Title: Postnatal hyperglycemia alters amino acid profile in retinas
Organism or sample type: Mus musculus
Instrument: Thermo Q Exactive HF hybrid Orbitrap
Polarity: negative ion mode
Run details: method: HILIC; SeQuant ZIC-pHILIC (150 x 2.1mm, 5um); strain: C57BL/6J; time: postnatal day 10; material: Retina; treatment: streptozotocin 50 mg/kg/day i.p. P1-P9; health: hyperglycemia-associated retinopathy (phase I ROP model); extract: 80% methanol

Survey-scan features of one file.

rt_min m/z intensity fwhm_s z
5.60 143.035 2.2e4 19 -
5.60 223.080 2.0e4 21 -
5.60 109.051 1.9e4 35 -
5.60 119.035 1.8e4 10 -
5.60 222.848 1.6e4 8 -
5.64 166.029 2.1e4 7 -
5.64 94.963 1.9e4 51 -
5.64 230.139 1.8e4 27 -
5.66 222.076 1.4e5 22 -
5.66 115.039 1.4e5 34 1
5.66 192.033 4.5e4 30 -
5.66 128.941 2.7e4 14 -
5.66 91.005 1.7e4 41 -
5.66 267.146 1.6e4 25 -
5.68 143.035 2.4e4 7 -
5.70 134.130 2.2e4 25 -
5.73 75.008 5.2e4 60 -
5.73 266.166 3.6e4 6 -
5.73 346.015 1.9e4 30 -
5.73 235.075 1.8e4 23 -
5.73 103.058 1.7e4 18 -
5.73 240.088 1.6e4 25 -
5.75 266.010 3.8e4 22 -
5.75 176.038 2.6e4 21 -
5.75 107.015 2.2e4 28 -
5.75 142.040 2.0e4 21 -
5.75 348.013 2.0e4 30 -
5.75 404.033 1.8e4 36 -
5.75 103.020 1.7e4 22 -
5.75 178.061 1.6e4 17 -
5.77 147.066 1.4e5 18 -
5.77 90.009 9.4e4 22 -
5.77 198.078 8.1e4 25 -
5.77 216.088 6.5e4 29 -
5.77 184.062 5.5e4 13 -
5.77 161.046 5.0e4 12 -
5.77 191.093 4.9e4 20 -
5.77 187.062 4.9e4 8 -
5.77 489.174 4.6e4 16 -
5.77 228.088 4.2e4 12 -
5.77 185.082 3.9e4 12 -
5.77 201.077 3.7e4 12 -
5.77 148.062 3.7e4 21 -
5.77 176.082 3.2e4 21 -
5.77 227.104 2.6e4 21 -
5.77 187.073 2.6e4 26 -
5.77 205.072 2.6e4 9 -
5.77 133.040 2.6e4 17 -
5.77 178.072 2.5e4 6 -
5.77 189.088 2.3e4 27 -
5.77 143.035 2.2e4 5 -
5.77 160.070 2.0e4 11 -
5.77 119.035 2.0e4 9 -
5.77 169.051 1.9e4 27 -
5.77 199.062 1.9e4 14 -
5.77 176.093 1.8e4 10 -
5.77 484.216 1.8e4 13 -
5.77 149.054 1.8e4 20 -
5.77 257.115 1.8e4 29 -
5.77 155.035 1.8e4 29 -
5.77 215.068 1.7e4 22 -
5.77 141.066 1.7e4 21 -
5.77 182.046 1.6e4 26 -
5.79 332.061 1.0e5 28 1
5.79 106.060 5.1e4 23 -
5.79 106.020 5.0e4 14 -
5.79 170.996 5.0e4 49 -
5.79 436.195 3.7e4 23 1
5.79 327.106 3.6e4 18 -
5.79 504.221 3.0e4 21 1
5.79 237.089 2.7e4 25 -
5.79 220.039 2.3e4 17 -
5.79 107.055 2.0e4 21 -
5.79 187.108 1.8e4 34 -
5.79 203.049 1.7e4 22 -
5.79 378.122 1.6e4 12 -
5.82 577.150 5.1e4 25 -
5.82 217.119 3.8e4 22 -
5.82 114.018 1.9e4 31 -
5.84 540.176 8.9e4 18 -
5.84 477.177 7.0e4 23 1
5.84 155.045 4.3e4 23 -
5.84 487.125 2.4e4 16 -
5.84 443.135 2.4e4 17 -
5.84 326.073 2.2e4 17 -
5.84 372.053 2.1e4 36 -
5.84 599.132 2.0e4 21 -
5.84 808.270 1.9e4 17 -
5.84 434.028 1.9e4 26 -
5.84 156.028 1.9e4 28 -
5.84 448.040 1.8e4 36 -
5.84 499.159 1.7e4 37 -
5.86 267.087 1.3e5 18 -
5.86 351.075 5.4e4 30 -
5.86 312.095 3.8e4 20 -
5.86 637.160 3.5e4 22 -
5.86 639.151 1.8e4 23 -
5.86 366.045 1.7e4 25 -
5.90 136.053 3.6e4 18 -
5.90 322.047 2.9e4 31 -
